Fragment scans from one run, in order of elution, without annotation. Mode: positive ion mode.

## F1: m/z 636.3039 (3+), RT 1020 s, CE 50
mz_values: [151.265,160.931,186.119,198.846,228.367,228.427,302.212,341.099,411.172,1730.650]
intensity_values: [178,201,198,189,329,1000,182,200,201,208]

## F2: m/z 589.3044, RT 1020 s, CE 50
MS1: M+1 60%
mz_values: [70.065,87.023,123.040,152.067,180.062,233.125,235.141,262.152,280.163,306.142,356.404]
intensity_values: [111,99,138,505,180,106,187,336,1000,335,92]

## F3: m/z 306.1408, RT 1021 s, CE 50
mz_values: [59.982,123.040,123.051,132.053,133.038,151.084,152.067,162.052,169.096,178.059,180.062,190.039,233.125,235.141,262.152,280.162]
intensity_values: [51,159,57,89,68,90,353,56,117,1000,160,52,95,88,118,419]

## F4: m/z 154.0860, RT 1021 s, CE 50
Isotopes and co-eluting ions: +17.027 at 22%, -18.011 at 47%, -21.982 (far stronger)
mz_values: [108.081,154.086]
intensity_values: [639,1000]

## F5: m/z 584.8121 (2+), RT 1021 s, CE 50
mz_values: [129.101,170.871,228.424,308.852,542.402,584.814,859.997,944.676]
intensity_values: [95,70,1000,67,78,230,71,69]

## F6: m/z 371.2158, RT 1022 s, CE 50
mz_values: [84.081,104.883,110.071,239.166]
intensity_values: [1000,199,523,225]

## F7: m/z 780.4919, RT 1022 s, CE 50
mz_values: [82.202,82.251,189.399,228.426,242.530,303.008,561.866]
intensity_values: [176,146,149,1000,174,152,164]

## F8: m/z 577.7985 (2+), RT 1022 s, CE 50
mz_values: [140.929,172.964,193.990,199.990,228.417]
intensity_values: [144,142,120,136,1000]

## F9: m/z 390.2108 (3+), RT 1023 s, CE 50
mz_values: [129.102,134.826,191.443,228.400,228.432,348.101,412.704]
intensity_values: [277,243,244,851,1000,262,218]

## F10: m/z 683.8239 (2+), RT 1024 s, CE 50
mz_values: [143.082,143.119,186.750,225.554,228.418,412.447,485.743,517.747,573.295,857.742,925.510,970.504]
intensity_values: [165,254,145,147,1000,157,346,241,229,172,211,212]

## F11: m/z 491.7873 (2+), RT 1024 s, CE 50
mz_values: [110.071,143.346,176.118,228.418,369.220,411.767,483.270,737.448]
intensity_values: [262,142,198,1000,210,179,147,175]

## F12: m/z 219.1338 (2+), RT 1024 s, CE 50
mz_values: [50.353,52.540,56.049,60.044,72.081,74.060,77.193,83.795,86.097,93.758,132.101,137.672,170.557,179.967,203.455,228.402,228.431]
intensity_values: [177,207,272,803,517,1000,200,166,860,163,202,166,178,170,179,399,398]

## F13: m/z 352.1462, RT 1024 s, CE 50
mz_values: [50.449,55.208,70.065,94.045,107.230,120.808,164.351,228.404,228.435]
intensity_values: [190,195,416,197,183,200,198,1000,512]

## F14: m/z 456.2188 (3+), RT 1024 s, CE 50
mz_values: [228.425,238.116,253.408,377.864,796.226,852.065]
intensity_values: [1000,385,358,405,374,379]

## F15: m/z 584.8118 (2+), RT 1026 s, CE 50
mz_values: [147.492,180.229,228.400,228.432,584.817]
intensity_values: [155,147,720,1000,295]

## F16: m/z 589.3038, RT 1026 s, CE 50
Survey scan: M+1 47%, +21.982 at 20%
mz_values: [75.967,152.067,162.795,177.851,262.153,280.163,306.140,311.958]
intensity_values: [219,433,204,195,289,1000,239,224]

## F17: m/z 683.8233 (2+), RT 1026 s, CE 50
mz_values: [162.493,186.133,228.398,228.429,334.048,355.579,451.918,592.509,1088.048]
intensity_values: [216,199,451,1000,224,195,192,237,219]

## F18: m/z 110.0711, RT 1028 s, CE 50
mz_values: [76.078,83.060,93.045,110.071]
intensity_values: [156,630,371,1000]

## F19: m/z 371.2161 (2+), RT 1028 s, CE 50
mz_values: [79.793,84.081,96.963,110.071,228.416,322.060,437.172,487.692]
intensity_values: [203,390,212,358,1000,232,251,273]

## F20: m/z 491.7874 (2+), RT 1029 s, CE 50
mz_values: [110.071,176.117,197.129,204.420,228.402,228.432,355.221,369.219,411.767,737.436,838.799]
intensity_values: [1000,594,679,298,583,549,418,753,625,543,321]

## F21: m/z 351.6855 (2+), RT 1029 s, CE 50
mz_values: [86.060,87.742,93.812,101.171,115.721,120.100,228.418,328.438,506.917]
intensity_values: [111,95,99,109,108,97,1000,117,103]

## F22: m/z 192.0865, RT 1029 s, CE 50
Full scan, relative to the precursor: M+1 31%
mz_values: [44.196,56.049,57.377,64.879,72.984,79.827,82.143,156.703]
intensity_values: [760,899,839,971,900,937,1000,820]

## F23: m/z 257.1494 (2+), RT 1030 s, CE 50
mz_values: [64.456,70.065,75.441,84.081,90.691,90.933,98.060,98.096,155.324,225.688,228.414,253.648]
intensity_values: [97,146,90,218,97,98,297,1000,109,91,222,98]

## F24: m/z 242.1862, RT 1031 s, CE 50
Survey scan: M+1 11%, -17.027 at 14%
mz_values: [57.951,84.081,86.097,112.076,141.102,183.871,197.164,225.160,242.189]
intensity_values: [351,1000,532,390,505,446,460,726,575]

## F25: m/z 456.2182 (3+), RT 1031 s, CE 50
mz_values: [228.399,228.431,1011.360,1018.969]
intensity_values: [593,1000,291,342]

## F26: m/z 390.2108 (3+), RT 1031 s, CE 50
mz_values: [224.448,228.418,240.131,912.453]
intensity_values: [110,1000,101,113]

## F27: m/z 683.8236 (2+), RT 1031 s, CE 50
mz_values: [143.118,185.776,228.402,228.434,260.575,383.039,485.749,488.188,614.137,732.609]
intensity_values: [109,128,1000,843,119,114,117,104,107,117]

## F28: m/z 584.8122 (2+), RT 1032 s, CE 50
mz_values: [122.820,152.274,228.427,470.613,584.809,1126.825]
intensity_values: [360,391,1000,424,693,490]

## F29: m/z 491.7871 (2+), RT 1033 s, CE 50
mz_values: [110.072,140.677,174.707,186.328,197.129,228.404,355.224,369.220,411.761,767.742]
intensity_values: [1000,203,210,224,399,523,348,558,561,223]

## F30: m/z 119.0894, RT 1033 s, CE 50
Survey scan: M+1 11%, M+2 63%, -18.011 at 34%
mz_values: [47.215,55.262,56.439,58.129,63.407,73.084,111.490]
intensity_values: [277,344,372,310,309,1000,310]

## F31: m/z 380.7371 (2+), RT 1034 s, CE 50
mz_values: [84.081,95.796,131.397,228.405,228.436,243.640,383.219,554.100]
intensity_values: [753,127,158,1000,380,137,127,139]

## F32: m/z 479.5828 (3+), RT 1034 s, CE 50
mz_values: [151.810,159.796,160.494,192.201,220.043,228.386,228.401,228.472,261.229,274.761,297.748,395.798,418.479,452.529,477.067,649.711,777.263,857.034,888.925,1271.859,1346.924,1435.756]
intensity_values: [538,640,578,549,583,567,1000,574,559,600,570,585,535,548,548,670,558,571,566,658,537,560]

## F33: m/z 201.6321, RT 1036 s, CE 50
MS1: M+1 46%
mz_values: [53.977,60.056,70.065,79.170,93.744,146.272]
intensity_values: [142,194,1000,132,160,150]

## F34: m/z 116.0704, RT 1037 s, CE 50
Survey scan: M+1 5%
mz_values: [70.065,116.071]
intensity_values: [1000,213]

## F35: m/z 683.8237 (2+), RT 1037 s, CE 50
mz_values: [228.422,605.929,925.768,1056.039]
intensity_values: [1000,130,182,152]

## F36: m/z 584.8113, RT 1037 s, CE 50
mz_values: [70.065,201.135,214.274,220.756,291.075,304.890,362.323]
intensity_values: [1000,315,316,293,342,330,302]

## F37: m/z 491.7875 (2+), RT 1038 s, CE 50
mz_values: [110.072,170.703,197.127,198.940,228.418,243.280,289.254,427.804,634.339]
intensity_values: [572,156,322,178,1000,199,188,230,180]

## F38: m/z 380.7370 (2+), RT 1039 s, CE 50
mz_values: [81.592,82.546,84.081,85.526,129.102,147.518,228.399,228.430,228.769,250.673,276.653]
intensity_values: [183,186,1000,229,268,189,381,1000,187,210,224]

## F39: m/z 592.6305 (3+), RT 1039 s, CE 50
mz_values: [164.619,214.572,222.141,228.414,236.134,617.388,667.343,859.068,1084.606,1183.268,1272.556,1281.770]
intensity_values: [294,252,247,1000,273,265,346,269,315,258,279,301]

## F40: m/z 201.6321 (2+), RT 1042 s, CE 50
mz_values: [60.055,70.065,116.071,172.037,228.408,228.435,297.197]
intensity_values: [221,1000,157,140,322,185,153]

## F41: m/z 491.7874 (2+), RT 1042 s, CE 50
mz_values: [110.072,134.963,194.824,228.423,249.395,656.068,685.828,922.410]
intensity_values: [335,245,321,1000,237,269,266,314]

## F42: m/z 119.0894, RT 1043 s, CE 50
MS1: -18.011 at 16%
mz_values: [51.095,56.279,73.084,73.449,78.937,95.239]
intensity_values: [325,245,1000,280,271,263]

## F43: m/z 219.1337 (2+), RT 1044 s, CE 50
mz_values: [55.229,56.049,60.044,72.081,74.060,84.081,86.096,126.316,186.696,228.427,291.027,382.167]
intensity_values: [203,248,841,327,1000,649,642,152,208,455,179,161]

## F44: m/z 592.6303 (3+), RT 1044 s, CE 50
mz_values: [158.025,162.458,228.401,228.433,471.465,667.335,916.237]
intensity_values: [163,156,897,1000,171,198,178]

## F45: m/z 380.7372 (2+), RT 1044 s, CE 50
mz_values: [84.081,85.597,228.418,233.149,257.535,265.022,486.269]
intensity_values: [369,84,1000,103,83,83,98]

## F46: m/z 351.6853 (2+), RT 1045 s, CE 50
mz_values: [81.490,83.741,85.859,86.060,112.088,147.109,155.165,228.423,373.580,541.764,566.386]
intensity_values: [155,162,156,325,214,156,136,1000,153,173,162]

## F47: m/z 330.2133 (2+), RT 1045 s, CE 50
mz_values: [70.065,84.081,107.805,112.086,129.102,130.086,196.849,201.104,225.171,228.402,228.434,385.219,532.618]
intensity_values: [299,1000,111,215,239,138,132,105,153,398,309,164,120]

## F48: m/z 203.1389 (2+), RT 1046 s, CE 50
mz_values: [53.185,60.886,63.644,70.065,84.081,86.096,153.522,228.412,237.367,307.139]
intensity_values: [176,167,152,176,1000,837,161,673,178,154]

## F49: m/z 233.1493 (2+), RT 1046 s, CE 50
mz_values: [52.943,53.443,56.049,63.029,74.060,86.096,95.530,132.102,188.247,228.418]
intensity_values: [151,162,245,159,996,687,166,257,150,1000]

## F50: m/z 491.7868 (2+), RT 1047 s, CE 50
mz_values: [211.977,228.417]
intensity_values: [135,1000]

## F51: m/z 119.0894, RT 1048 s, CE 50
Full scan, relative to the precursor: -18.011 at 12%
mz_values: [63.024,72.081,73.084,74.060]
intensity_values: [241,297,1000,267]

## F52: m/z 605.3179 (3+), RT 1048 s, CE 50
mz_values: [228.381,228.432,228.447,232.971,261.219,327.687,346.596,375.885,460.143,608.837,1812.436]
intensity_values: [504,1000,500,463,428,412,440,436,450,441,468]

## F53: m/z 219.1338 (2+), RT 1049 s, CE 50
mz_values: [56.049,60.044,72.081,74.060,84.081,86.096,119.049,129.103,136.076,164.500,201.100,211.127,228.400,228.432,261.851]
intensity_values: [36,59,77,107,1000,87,38,57,114,31,31,36,111,134,31]

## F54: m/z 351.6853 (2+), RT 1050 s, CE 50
mz_values: [86.060,98.454,103.471,228.400,228.427,419.213]
intensity_values: [909,422,391,601,1000,401]

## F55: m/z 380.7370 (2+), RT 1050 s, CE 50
mz_values: [84.081,93.827,129.103,208.475,228.424,305.145,532.106]
intensity_values: [517,119,176,122,1000,134,143]

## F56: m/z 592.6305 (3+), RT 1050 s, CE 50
mz_values: [228.417,404.520,792.565,1767.976]
intensity_values: [1000,426,371,417]

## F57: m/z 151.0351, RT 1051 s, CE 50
mz_values: [40.371,56.050,63.554,70.983,79.348,97.329,145.374]
intensity_values: [805,996,911,787,1000,835,856]

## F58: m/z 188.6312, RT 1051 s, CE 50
mz_values: [43.061,44.049,56.049,72.080,84.064,84.081,86.096,142.014]
intensity_values: [271,261,371,354,276,1000,724,261]

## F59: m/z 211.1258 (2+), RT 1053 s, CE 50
mz_values: [67.906,70.065,72.081,84.081,85.019,86.097,86.234,87.076,98.060,228.410]
intensity_values: [82,247,92,1000,93,76,79,72,216,497]

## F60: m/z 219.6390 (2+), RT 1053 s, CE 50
mz_values: [56.050,60.044,74.060,84.081,85.084,86.096,91.054,129.102,136.076,228.410,228.440,310.175]
intensity_values: [50,40,95,1000,31,80,40,63,131,199,63,36]

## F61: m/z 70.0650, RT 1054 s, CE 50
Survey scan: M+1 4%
mz_values: [43.054,70.065]
intensity_values: [6,1000]

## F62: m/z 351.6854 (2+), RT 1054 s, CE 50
mz_values: [86.060,96.805,99.518,116.856,132.911,184.290,187.470,205.758,228.411,654.161]
intensity_values: [174,119,112,120,120,112,109,116,1000,115]

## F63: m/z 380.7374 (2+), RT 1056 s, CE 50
mz_values: [84.081,93.870,147.517,191.336,228.403,228.434,240.276,329.306]
intensity_values: [873,259,269,259,1000,721,279,305]

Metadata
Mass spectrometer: Thermo Orbitrap Exploris 240
Run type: pooled QC
Sample: material: Bacterial cells
Dataset: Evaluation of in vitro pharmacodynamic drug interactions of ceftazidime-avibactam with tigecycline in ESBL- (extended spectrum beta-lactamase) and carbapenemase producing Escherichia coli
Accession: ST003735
